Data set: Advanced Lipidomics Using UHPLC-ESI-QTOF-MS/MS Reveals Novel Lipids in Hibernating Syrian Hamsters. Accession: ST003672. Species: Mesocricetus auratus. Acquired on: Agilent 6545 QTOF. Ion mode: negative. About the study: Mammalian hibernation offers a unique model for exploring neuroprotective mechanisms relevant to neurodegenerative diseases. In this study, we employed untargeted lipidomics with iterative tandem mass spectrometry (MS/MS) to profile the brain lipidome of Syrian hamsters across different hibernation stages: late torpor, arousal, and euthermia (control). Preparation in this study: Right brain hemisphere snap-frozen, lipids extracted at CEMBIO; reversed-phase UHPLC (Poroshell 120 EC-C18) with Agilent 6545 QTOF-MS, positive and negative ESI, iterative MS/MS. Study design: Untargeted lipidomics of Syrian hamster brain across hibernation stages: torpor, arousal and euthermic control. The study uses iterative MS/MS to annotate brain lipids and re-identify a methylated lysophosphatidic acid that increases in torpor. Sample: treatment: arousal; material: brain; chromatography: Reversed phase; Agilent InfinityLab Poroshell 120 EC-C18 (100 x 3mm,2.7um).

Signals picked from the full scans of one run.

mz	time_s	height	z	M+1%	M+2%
711.435	716	1.1e3	-	-	-
232.169	716	8.7e2	-	-	-
865.577	716	8.3e2	-	-	-
896.644	716	3.8e3	1	54	-
927.674	716	3.5e3	-	-	-
1117.699	716	3.4e3	1	63	-
893.691	716	2.7e3	-	-	-
599.344	716	2.5e3	-	-	-
519.369	716	1.8e3	-	-	-
1009.675	716	1.6e3	-	-	-
929.649	716	1.6e3	-	-	-
625.562	716	1.3e3	-	-	-
661.539	717	3.1e3	1	61	-
537.487	717	2.1e3	-	-	-
339.325	717	5.4e3	-	-	-
695.629	717	4.0e3	1	54	-
453.393	717	3.4e3	1	36	-
553.498	717	3.0e3	-	-	-
751.607	717	2.3e3	-	-	-
931.643	717	1.5e3	-	-	-
765.623	718	4.8e3	1	54	-
854.589	718	3.3e3	1	53	-
990.681	718	2.9e3	1	50	-
1128.672	718	2.5e3	1	58	-
1072.685	718	2.3e3	1	62	-
684.611	718	1.7e3	-	-	-
696.549	718	1.7e3	-	-	-
699.576	718	1.6e3	-	-	-
797.563	718	1.5e3	-	-	-
809.582	718	1.5e3	-	-	-
1084.932	718	5.9e3	1	84	31
644.597	718	5.7e3	1	52	-
1050.703	718	4.3e3	1	54	-
1056.901	718	4.1e3	1	81	-
1078.851	718	3.7e3	1	66	-
1092.866	718	3.4e3	1	64	-
932.702	718	3.4e3	-	-	-
986.658	718	3.3e3	1	68	-
1126.850	718	3.3e3	1	61	-
893.670	718	3.1e3	-	-	-
1628.343	718	3.0e3	1	102	-
1106.880	718	2.9e3	1	64	-
1112.837	718	2.8e3	1	56	-
710.628	718	2.5e3	-	-	-
1140.865	718	2.5e3	-	-	-
918.640	718	2.2e3	1	66	-
1000.737	718	1.9e3	-	-	-
1106.690	718	1.8e3	1	59	-
918.685	718	1.8e3	-	-	-
1110.947	718	1.5e3	-	-	-
885.632	718	1.4e3	-	-	-
928.869	718	1.4e3	-	-	-
1082.916	718	1.4e3	-	-	-
958.716	718	1.4e3	-	-	-
1040.662	718	1.4e3	-	-	-
946.661	718	1.3e3	-	-	-
1170.661	718	1.3e3	-	-	-
727.568	718	1.3e3	-	-	-
171.138	718	1.2e3	-	-	-
668.518	718	1.1e3	-	-	-
1026.751	719	4.5e3	1	73	-
880.600	719	4.3e3	1	49	54
1615.333	719	3.7e3	-	-	-
467.409	719	3.0e3	-	-	-
709.562	719	2.9e3	-	-	-
930.641	719	2.8e3	-	-	-
920.681	719	2.0e3	1	62	-
1582.258	719	1.4e3	1	114	-
420.302	719	1.4e3	-	-	-
984.740	719	1.4e3	-	-	-
912.644	719	1.2e3	-	-	-
1096.932	719	2.8e3	1	62	-
883.609	719	2.7e3	1	54	-
1138.852	719	2.1e3	-	-	-
1104.869	719	2.1e3	1	87	-
857.600	719	2.0e3	-	-	-
1118.884	719	1.8e3	1	73	85
673.540	719	1.4e3	-	-	-
354.344	719	1.3e3	-	-	-
187.096	719	1.2e3	-	-	-
944.612	720	5.9e3	1	61	32
976.667	720	5.7e3	1	52	-
805.595	720	3.5e3	-	-	-
1052.767	720	3.0e3	1	81	-
667.514	720	2.4e3	-	-	-
622.475	720	2.3e3	-	-	-
912.697	720	2.0e3	-	-	-
1068.901	720	2.0e3	1	59	-
1090.854	720	1.8e3	-	-	-
824.579	720	1.8e3	-	-	-
340.329	720	1.7e3	-	-	-
962.607	720	1.3e3	-	-	-
1064.675	720	1.2e3	-	-	-
810.584	720	1.1e3	-	-	-
779.593	720	4.2e3	-	-	-
695.545	720	3.4e3	-	-	-
982.673	720	3.3e3	1	61	-
287.993	720	3.0e3	-	-	-
822.601	720	1.9e3	-	-	-
1140.674	720	1.8e3	1	64	-
853.694	720	1.8e3	-	-	-
523.472	720	1.7e3	-	-	-
1182.662	720	1.5e3	-	-	-
641.535	720	1.4e3	-	-	-
771.456	720	1.3e3	-	-	-
579.534	720	1.2e3	-	-	-
1012.647	720	1.2e3	-	-	-
888.609	721	4.6e3	1	65	45
681.529	721	3.4e3	1	42	-
855.655	721	3.0e3	1	55	-
970.614	721	2.4e3	-	-	-
1038.661	721	2.1e3	1	66	-
423.297	721	1.6e3	-	-	-
713.432	721	1.6e3	-	-	-
157.122	721	1.5e3	-	-	-
121.028	721	1.1e3	-	-	-
942.634	721	5.5e3	1	74	-
1002.752	721	4.8e3	1	65	-
353.341	721	4.5e3	-	-	-
894.709	721	2.8e3	-	-	-
630.558	721	2.6e3	-	-	-
974.686	721	2.4e3	1	55	-
910.705	721	2.1e3	1	61	-
945.652	721	1.8e3	-	-	-
909.659	721	1.2e3	-	-	-
632.558	721	1.1e3	-	-	-
864.583	721	9.8e2	-	-	-
927.689	722	5.3e3	1	38	-
667.550	722	4.9e3	-	-	-
1056.690	722	3.9e3	1	56	-
683.593	722	3.4e3	1	54	-
708.580	722	3.3e3	-	-	-
892.601	722	2.9e3	1	57	-
1008.693	722	2.9e3	1	54	-
824.614	722	2.6e3	-	-	-
495.441	722	2.5e3	-	-	-
509.456	722	2.3e3	-	-	-
893.687	722	2.2e3	-	-	-
1138.693	722	2.0e3	-	-	-
1094.952	722	1.9e3	-	-	-
916.618	722	1.6e3	-	-	-
1180.682	722	1.3e3	-	-	-
754.655	722	1.3e3	-	-	-
483.305	722	1.2e3	-	-	-
794.604	722	1.1e3	-	-	-
1028.767	722	4.9e3	1	59	-
481.425	722	3.8e3	-	-	-
730.612	722	1.5e3	-	-	-
907.659	722	1.4e3	-	-	-
205.159	722	1.1e3	-	-	-
621.472	723	5.5e3	-	-	-
701.603	723	3.8e3	1	51	-
727.619	723	3.4e3	1	49	-
687.513	723	3.0e3	1	49	-
936.675	723	1.9e3	-	-	-
978.750	723	1.3e3	-	-	-
468.412	723	1.2e3	-	-	-
984.740	723	1.2e3	-	-	-
593.407	723	1.1e3	-	-	-
1037.711	723	4.9e3	-	-	-
746.591	723	4.4e3	1	55	-
365.266	723	4.4e3	-	-	-
422.298	723	4.3e3	-	-	-
662.608	723	4.0e3	1	51	-
347.010	723	3.7e3	-	-	-
1010.756	723	3.5e3	1	64	-
700.596	723	3.1e3	-	-	-
866.588	723	2.9e3	1	55	-
938.689	723	2.9e3	1	67	-
821.594	723	2.5e3	-	-	-
964.705	723	2.2e3	1	59	-
910.657	723	2.2e3	-	-	-
632.597	723	2.1e3	-	-	-
674.582	723	1.9e3	-	-	-
429.013	723	1.9e3	-	-	-
663.514	723	1.7e3	-	-	-
664.621	723	1.5e3	-	-	-
823.599	723	1.2e3	-	-	-
183.004	723	1.1e3	-	-	-
232.169	723	1.1e3	-	-	-
511.016	724	5.3e3	-	-	-
642.558	724	4.0e3	1	49	39
337.234	724	3.9e3	-	-	-
579.517	724	3.8e3	-	-	-
636.592	724	3.6e3	1	63	-
720.577	724	3.4e3	1	41	-
455.277	724	3.3e3	1	31	38
722.629	724	3.1e3	1	57	-
1119.714	724	2.4e3	-	-	-
725.603	724	2.4e3	-	-	-
752.604	724	2.3e3	-	-	-
1036.771	724	2.2e3	1	76	-
551.025	724	1.9e3	-	-	-
116.972	724	1.8e3	-	-	-
593.550	724	1.6e3	-	-	-
288.029	724	1.6e3	-	-	-
143.991	724	1.5e3	-	-	-
948.590	724	1.4e3	-	-	-
738.595	724	1.4e3	-	-	-
1201.717	724	1.3e3	-	-	-
